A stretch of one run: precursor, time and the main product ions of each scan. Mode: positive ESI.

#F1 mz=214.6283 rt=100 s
84.046 , 203
86.095 , 39
98.066 , 29
101.071 , 85
102.058 , 125
110.070 , 42
115.088 , 287
116.084 , 35
130.049 , 999
143.997 , 36
147.077 , 94
147.115 , 43
157.084 , 34
157.130 , 202
162.087 , 31
166.120 , 40
168.102 , 28
169.094 , 58
169.135 , 91
173.121 , 37
182.097 , 47
185.082 , 30
185.123 , 355
186.109 , 27
186.128 , 49
187.144 , 43
197.108 , 27
197.130 , 27
197.157 , 51
199.094 , 38
201.066 , 41
201.094 , 38
206.120 , 56
213.058 , 43
213.122 , 112

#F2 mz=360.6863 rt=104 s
102.055 , 163
104.054 , 156
110.070 , 999
116.068 , 927
117.077 , 127
129.103 , 402
132.103 , 100
166.060 , 253
171.113 , 179
176.122 , 139
181.062 , 103
181.103 , 113
183.102 , 98
199.181 , 120
200.112 , 102
203.102 , 148
224.176 , 169
226.118 , 407
227.066 , 124
227.106 , 220
227.176 , 243
229.104 , 116
235.121 , 115
243.133 , 110
244.121 , 149
245.139 , 138
253.136 , 100
272.134 , 120
319.142 , 149
331.166 , 98
337.149 , 155
349.191 , 109
351.255 , 113
355.143 , 99
359.144 , 109
360.688 , 878

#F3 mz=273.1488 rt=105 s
76.041 , 313
84.047 , 579
88.042 , 686
99.006 , 257
104.053 , 290
118.080 , 318
119.081 , 275
120.061 , 443
120.081 , 999
125.066 , 331
129.101 , 308
130.053 , 303
141.096 , 443
143.104 , 373
144.103 , 275
169.096 , 266
171.116 , 280
171.152 , 336
173.120 , 360
174.124 , 290
175.114 , 476
186.126 , 443
187.106 , 471
202.121 , 458
222.089 , 280
230.111 , 868
230.148 , 322
231.117 , 271
235.115 , 327
245.106 , 430
254.100 , 341
254.145 , 290
264.104 , 261
264.132 , 318
266.109 , 467
271.176 , 616

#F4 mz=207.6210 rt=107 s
84.043 , 743
101.047 , 112
102.897 , 58
115.085 , 484
130.044 , 999
143.118 , 190
147.051 , 54
161.063 , 194
171.053 , 163
171.120 , 163
172.203 , 85
175.124 , 190
181.095 , 147
183.150 , 325
189.069 , 418
199.108 , 232
206.045 , 186
206.092 , 43

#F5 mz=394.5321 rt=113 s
86.094 , 129
102.056 , 762
110.072 , 405
116.073 , 143
120.067 , 193
129.095 , 116
130.049 , 284
148.060 , 999
149.063 , 96
167.084 , 115
175.089 , 129
185.091 , 129
187.110 , 107
195.111 , 144
203.099 , 124
213.123 , 196
217.081 , 208
217.119 , 560
219.146 , 123
223.154 , 822
226.118 , 96
234.132 , 157
235.094 , 263
239.154 , 163
240.137 , 140
244.125 , 107
244.166 , 152
247.143 , 312
251.149 , 336
261.122 , 296
314.137 , 101
332.147 , 173
341.210 , 122
361.195 , 173
386.209 , 94
392.201 , 202

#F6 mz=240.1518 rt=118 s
86.097 , 623
95.063 , 125
110.070 , 999
111.082 , 179
116.064 , 181
116.074 , 169
150.056 , 174
151.062 , 188
151.095 , 141
156.077 , 752
158.117 , 148
166.046 , 353
166.060 , 400
168.052 , 118
173.132 , 193
175.086 , 115
178.132 , 226
181.088 , 125
183.113 , 132
185.165 , 120
199.112 , 146
199.177 , 447
200.181 , 181
207.093 , 162
211.145 , 388
212.126 , 115
215.089 , 115
223.133 , 122
223.158 , 235
224.144 , 150
227.175 , 500
234.124 , 336
235.115 , 787
236.118 , 395
237.181 , 143
238.095 , 122

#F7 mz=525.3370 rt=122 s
120.080 , 75
129.104 , 110
130.048 , 105
136.078 , 74
147.075 , 85
183.149 , 76
186.124 , 76
195.112 , 110
199.109 , 92
201.122 , 180
213.121 , 111
215.136 , 243
217.117 , 355
218.123 , 107
225.125 , 85
226.116 , 188
229.125 , 77
231.095 , 78
233.102 , 72
243.131 , 123
244.127 , 539
244.164 , 375
245.164 , 71
262.141 , 82
266.126 , 114
312.185 , 78
314.170 , 110
332.147 , 102
341.219 , 707
342.216 , 125
345.185 , 117
455.215 , 72
522.243 , 135
523.193 , 92
523.259 , 278
525.340 , 999

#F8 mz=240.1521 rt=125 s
86.096 , 654
87.074 , 147
87.103 , 230
94.065 , 184
95.085 , 304
109.984 , 272
110.072 , 727
112.086 , 396
141.068 , 226
145.083 , 235
147.982 , 299
156.070 , 207
160.050 , 253
166.058 , 990
178.134 , 295
190.134 , 594
191.119 , 221
192.040 , 327
199.185 , 230
207.115 , 221
213.160 , 299
217.152 , 410
223.152 , 659
224.054 , 166
229.146 , 364
231.091 , 198
232.102 , 341
234.112 , 249
235.116 , 999
236.128 , 161
237.905 , 157
240.151 , 608

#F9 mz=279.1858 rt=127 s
84.082 , 45
86.097 , 17
116.071 , 999
117.073 , 55
129.103 , 129
183.148 , 17
185.126 , 12
185.164 , 42
195.110 , 13
197.165 , 20
208.161 , 10
210.156 , 19
212.138 , 35
213.127 , 14
213.157 , 16
227.138 , 15
228.174 , 13
229.154 , 22
230.148 , 199
231.155 , 27
238.158 , 25
256.165 , 70
263.174 , 12
267.179 , 11
270.180 , 28
279.186 , 69

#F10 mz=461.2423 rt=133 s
86.097 , 35
104.054 , 44
129.104 , 44
181.097 , 71
183.148 , 127
185.163 , 28
187.109 , 54
201.105 , 86
211.143 , 71
213.160 , 29
215.139 , 62
217.121 , 38
229.102 , 97
229.153 , 24
231.099 , 56
233.148 , 60
243.136 , 48
244.126 , 31
244.161 , 38
245.110 , 28
247.125 , 48
249.100 , 22
266.129 , 26
294.184 , 22
312.192 , 22
312.231 , 21
314.171 , 36
329.144 , 22
330.199 , 97
342.186 , 109
343.188 , 33
344.182 , 27
459.188 , 23
459.287 , 71
459.720 , 27
461.243 , 999

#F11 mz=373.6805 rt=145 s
86.096 , 35
102.057 , 54
104.049 , 39
120.066 , 42
120.084 , 67
132.101 , 83
143.118 , 112
147.114 , 76
167.081 , 389
168.086 , 51
171.110 , 77
178.053 , 74
195.077 , 300
196.075 , 45
197.129 , 79
215.136 , 46
217.133 , 221
218.137 , 65
226.116 , 49
226.153 , 53
231.076 , 42
233.127 , 37
241.081 , 49
243.135 , 80
244.166 , 999
245.146 , 68
245.167 , 106
259.073 , 563
260.080 , 92
261.067 , 47
264.136 , 59
284.193 , 44
315.163 , 76
328.130 , 46
341.680 , 35
356.125 , 45

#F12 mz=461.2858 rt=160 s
102.059 , 72
110.071 , 380
126.058 , 62
169.137 , 164
170.141 , 61
173.096 , 89
173.128 , 72
178.135 , 187
183.150 , 143
185.169 , 68
197.127 , 219
200.136 , 63
207.104 , 84
211.142 , 123
215.134 , 66
217.115 , 119
223.157 , 442
224.162 , 64
229.117 , 135
229.155 , 958
230.162 , 94
233.096 , 77
244.134 , 198
245.113 , 71
251.149 , 717
252.151 , 126
259.090 , 74
263.141 , 591
264.142 , 111
330.180 , 71
348.202 , 97
360.186 , 367
361.186 , 64
433.297 , 66
459.260 , 783
461.285 , 999

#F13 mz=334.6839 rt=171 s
86.097 , 71
120.078 , 21
132.106 , 34
141.103 , 19
156.102 , 53
157.101 , 18
166.095 , 18
167.083 , 148
168.079 , 21
183.113 , 25
183.152 , 50
184.105 , 89
195.076 , 77
201.122 , 999
202.123 , 89
203.120 , 19
212.102 , 575
213.065 , 25
213.109 , 53
214.080 , 18
229.060 , 24
229.119 , 290
229.155 , 502
230.120 , 41
230.159 , 46
231.109 , 21
239.133 , 31
261.162 , 26
264.132 , 40
267.132 , 21
292.128 , 24
298.177 , 19
308.164 , 22
309.147 , 120
325.209 , 21
326.174 , 23

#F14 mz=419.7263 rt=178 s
102.048 , 35
116.073 , 65
141.104 , 24
155.082 , 39
166.065 , 34
183.147 , 140
184.158 , 29
188.074 , 33
199.106 , 31
213.086 , 73
217.130 , 85
224.140 , 33
229.137 , 32
230.113 , 999
231.115 , 216
241.190 , 24
245.126 , 113
246.131 , 50
252.132 , 126
253.133 , 26
255.133 , 24
261.124 , 25
268.175 , 31
302.140 , 23
313.189 , 25
314.182 , 30
337.122 , 24
337.222 , 93
338.219 , 24
342.172 , 28
365.218 , 208
366.217 , 27
371.188 , 22
377.177 , 25
397.163 , 22
399.198 , 91

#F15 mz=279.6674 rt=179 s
86.097 , 65
98.061 , 30
103.053 , 20
120.031 , 19
120.046 , 32
120.081 , 999
121.088 , 25
126.057 , 17
135.106 , 24
149.059 , 18
166.084 , 565
167.092 , 103
169.133 , 52
171.150 , 345
172.150 , 104
180.080 , 25
180.103 , 22
182.118 , 70
183.137 , 54
183.164 , 27
189.137 , 21
197.127 , 141
199.144 , 345
200.145 , 71
201.161 , 17
212.145 , 21
217.112 , 19
227.196 , 20
252.198 , 18
260.083 , 22
263.137 , 140
264.141 , 27
268.200 , 25
269.215 , 21
275.073 , 19
277.117 , 20

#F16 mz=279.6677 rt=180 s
86.092 , 50
91.059 , 78
98.060 , 96
116.064 , 56
120.081 , 999
121.081 , 231
126.057 , 66
149.064 , 65
154.125 , 58
165.997 , 44
166.086 , 539
167.093 , 127
167.116 , 215
169.130 , 179
171.147 , 989
172.164 , 95
173.173 , 48
182.116 , 150
183.109 , 59
183.134 , 73
186.113 , 49
195.109 , 38
197.129 , 276
199.143 , 859
200.143 , 103
201.121 , 117
201.155 , 45
205.088 , 39
213.116 , 44
248.174 , 46
263.095 , 39
263.134 , 308
264.135 , 78
265.147 , 47
266.175 , 99

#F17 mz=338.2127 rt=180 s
86.078 , 32
86.094 , 74
110.073 , 82
116.071 , 999
117.069 , 81
121.087 , 34
141.100 , 25
143.120 , 26
160.063 , 30
164.101 , 27
166.040 , 34
166.063 , 151
174.125 , 30
177.094 , 26
183.116 , 26
190.092 , 32
194.117 , 33
195.120 , 28
209.138 , 37
210.143 , 52
211.136 , 37
215.128 , 27
220.106 , 62
223.158 , 42
229.155 , 61
231.111 , 26
237.090 , 33
237.134 , 436
238.134 , 30
244.165 , 26
261.134 , 53
279.141 , 30
291.192 , 49
291.223 , 43
312.165 , 34
316.194 , 37

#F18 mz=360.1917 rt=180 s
110.068 , 95
116.049 , 77
116.066 , 149
117.076 , 66
120.084 , 49
121.084 , 47
124.963 , 54
132.082 , 58
143.079 , 58
158.086 , 47
166.089 , 49
170.071 , 76
183.121 , 47
195.075 , 141
195.114 , 65
200.098 , 48
202.116 , 65
212.118 , 48
217.139 , 58
226.121 , 55
229.165 , 81
230.168 , 52
244.123 , 160
245.106 , 49
263.136 , 280
264.145 , 165
270.150 , 51
283.213 , 62
298.171 , 57
312.196 , 63
314.172 , 71
330.143 , 51
331.186 , 53
358.126 , 74
358.209 , 128
360.195 , 999

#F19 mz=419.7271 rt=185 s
86.096 , 23
116.071 , 76
118.089 , 22
120.079 , 23
127.085 , 35
133.061 , 54
155.054 , 24
155.081 , 33
156.081 , 27
183.074 , 23
183.149 , 95
184.157 , 32
186.125 , 27
200.135 , 31
211.141 , 32
212.104 , 21
213.087 , 62
217.134 , 50
218.135 , 42
230.052 , 24
230.112 , 999
231.117 , 109
240.170 , 39
245.129 , 119
246.121 , 23
252.133 , 49
257.127 , 21
285.201 , 24
302.139 , 25
337.226 , 96
338.225 , 39
342.172 , 30
365.219 , 88
366.223 , 35
370.203 , 24
399.211 , 38

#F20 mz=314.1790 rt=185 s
86.097 , 299
116.058 , 52
117.074 , 45
120.082 , 106
127.077 , 78
128.097 , 49
155.077 , 171
171.147 , 53
172.122 , 82
173.097 , 61
176.095 , 42
183.153 , 104
184.076 , 44
201.116 , 92
207.142 , 42
217.134 , 999
218.134 , 203
219.134 , 43
229.150 , 392
233.145 , 48
240.154 , 53
245.129 , 874
246.136 , 207
247.151 , 84
252.141 , 71
257.126 , 58
268.136 , 49
274.168 , 43
286.156 , 50
286.189 , 44
291.168 , 89
297.085 , 60
302.150 , 356
303.160 , 48
307.247 , 42
314.182 , 44

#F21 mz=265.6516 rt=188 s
86.095 , 999
114.095 , 85
115.083 , 109
116.064 , 80
120.075 , 142
120.092 , 134
121.090 , 75
127.086 , 220
128.087 , 94
132.048 , 73
132.080 , 65
132.101 , 146
137.075 , 103
154.943 , 75
155.046 , 68
155.079 , 585
156.087 , 164
183.150 , 166
186.043 , 76
186.102 , 85
187.078 , 56
199.124 , 124
217.131 , 462
218.149 , 86
224.138 , 133
229.155 , 460
230.161 , 71
245.138 , 171
247.152 , 103
248.126 , 73
252.131 , 186
256.140 , 285
257.122 , 71
261.126 , 86
263.161 , 88

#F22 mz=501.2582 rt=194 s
116.070 , 94
133.063 , 54
136.075 , 55
173.129 , 256
183.148 , 51
186.121 , 40
201.125 , 171
211.143 , 75
212.107 , 40
213.088 , 65
215.138 , 417
217.130 , 48
226.115 , 232
227.118 , 59
229.157 , 95
230.115 , 999
231.116 , 97
232.119 , 47
233.130 , 38
235.123 , 38
240.170 , 47
243.106 , 60
244.115 , 59
245.105 , 41
245.130 , 85
252.138 , 69
261.132 , 70
294.186 , 69
312.186 , 56
337.225 , 50
340.160 , 172
341.160 , 48
391.228 , 52
408.198 , 70
453.250 , 104
497.250 , 50

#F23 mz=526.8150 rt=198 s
86.096 , 37
112.087 , 40
116.074 , 51
127.084 , 35
155.084 , 76
169.130 , 65
171.109 , 51
171.148 , 61
182.053 , 45
185.124 , 142
186.123 , 56
199.143 , 68
213.161 , 55
215.128 , 39
217.129 , 91
229.099 , 59
229.153 , 999
230.158 , 90
244.133 , 61
245.127 , 38
245.185 , 106
256.144 , 62
274.161 , 47
284.122 , 39
284.193 , 149
302.149 , 68
326.200 , 37
336.207 , 42
343.202 , 33
344.258 , 79
397.254 , 52
397.285 , 127
410.248 , 51
425.199 , 45
525.278 , 41
526.813 , 235

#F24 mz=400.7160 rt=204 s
86.100 , 108
110.069 , 106
116.069 , 999
118.069 , 113
120.077 , 143
132.102 , 119
169.134 , 173
170.116 , 92
185.123 , 133
213.078 , 94
213.112 , 156
213.160 , 159
217.131 , 166
226.073 , 94
227.067 , 97
228.166 , 97
229.156 , 197
233.117 , 92
240.119 , 92
244.128 , 105
245.115 , 236
247.146 , 134
266.163 , 140
267.163 , 131
276.054 , 96
284.116 , 109
310.167 , 166
310.214 , 103
311.165 , 114
322.161 , 170
344.189 , 176
361.132 , 114
364.227 , 103
381.203 , 97
398.230 , 100
399.204 , 157

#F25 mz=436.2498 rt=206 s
102.057 , 317
116.073 , 380
118.085 , 680
120.082 , 529
164.082 , 166
169.099 , 363
183.149 , 223
185.166 , 957
199.107 , 334
213.161 , 697
214.170 , 244
217.135 , 538
227.101 , 999
229.094 , 153
229.122 , 474
229.153 , 321
236.119 , 157
238.156 , 238
244.126 , 179
245.125 , 601
246.114 , 164
247.128 , 200
262.164 , 170
273.162 , 206
284.196 , 355
297.173 , 157
316.160 , 334
326.164 , 264
342.180 , 283
344.178 , 931
345.173 , 162
376.235 , 193
381.243 , 293
382.256 , 210
386.256 , 208
420.198 , 170

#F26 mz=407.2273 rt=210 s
106.064 , 52
116.073 , 61
120.071 , 27
137.107 , 103
157.053 , 46
165.104 , 73
178.092 , 55
181.043 , 18
182.118 , 53
185.167 , 47
193.097 , 448
194.093 , 48
215.138 , 999
215.172 , 41
216.144 , 52
217.137 , 35
229.145 , 42
230.171 , 80
231.173 , 36
244.130 , 32
257.140 , 35
262.134 , 46
268.143 , 34
283.163 , 54
288.116 , 49
289.154 , 39
291.150 , 78
305.189 , 31
308.157 , 27
355.072 , 58
389.225 , 31
389.259 , 48
405.280 , 36
407.227 , 202

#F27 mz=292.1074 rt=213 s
132.037 , 53
160.040 , 93
160.061 , 116
161.069 , 110
162.052 , 49
174.056 , 89
199.043 , 92
203.054 , 69
228.147 , 44
229.081 , 40
233.079 , 84
245.093 , 52
245.124 , 41
247.084 , 97
248.099 , 42
249.099 , 27
262.140 , 14
264.118 , 201
273.067 , 54
274.090 , 167
275.062 , 22
275.104 , 45
276.088 , 56
278.072 , 31
292.108 , 999

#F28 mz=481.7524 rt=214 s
86.098 , 109
103.053 , 86
116.068 , 197
120.080 , 999
121.086 , 130
171.111 , 290
172.114 , 161
183.154 , 84
184.151 , 72
197.131 , 68
217.133 , 246
223.107 , 828
224.110 , 122
227.101 , 304
228.094 , 62
229.131 , 95
229.156 , 316
230.148 , 74
241.116 , 65
244.125 , 175
245.122 , 213
246.131 , 83
255.137 , 76
268.170 , 130
277.171 , 79
300.189 , 95
316.169 , 82
322.176 , 82
325.167 , 91
325.196 , 79
326.175 , 267
385.204 , 68
387.239 , 64
415.236 , 126
471.218 , 129
479.271 , 271

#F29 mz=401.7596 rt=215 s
86.094 , 72
110.072 , 148
116.062 , 89
116.075 , 139
119.047 , 54
120.075 , 59
154.043 , 64
154.091 , 55
165.058 , 61
166.064 , 186
178.132 , 111
183.141 , 66
211.143 , 81
212.139 , 78
221.140 , 61
223.151 , 211
229.013 , 57
229.154 , 999
230.159 , 215
234.121 , 111
243.103 , 59
243.137 , 58
249.098 , 166
250.167 , 57
251.099 , 64
251.150 , 480
252.152 , 91
261.140 , 65
279.144 , 99
286.096 , 57
310.167 , 55
356.137 , 71
364.234 , 342
365.237 , 79
376.193 , 214
392.749 , 71

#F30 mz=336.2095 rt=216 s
86.097 , 442
116.068 , 118
120.080 , 849
121.084 , 410
126.058 , 230
132.101 , 999
133.109 , 174
149.125 , 147
158.048 , 136
169.134 , 218
171.143 , 507
180.091 , 112
182.117 , 147
188.063 , 174
195.110 , 209
197.101 , 127
199.131 , 360
199.153 , 136
200.050 , 118
212.106 , 174
212.137 , 165
220.145 , 351
229.151 , 109
242.129 , 141
244.120 , 144
246.130 , 183
253.064 , 195
261.119 , 162
261.137 , 156
268.125 , 147
277.155 , 174
279.167 , 180
294.186 , 159
296.200 , 144
317.150 , 147
319.120 , 112

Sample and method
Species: Staphylococcus epidermidis
Acquired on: maXis
Extract: methanol
Medium: Tryptic Soy Broth
Material: bacterial culture supernatant extract
Setting: healthy human skin isolate
Study: Staphylococcus healthy skin isolates
MassIVE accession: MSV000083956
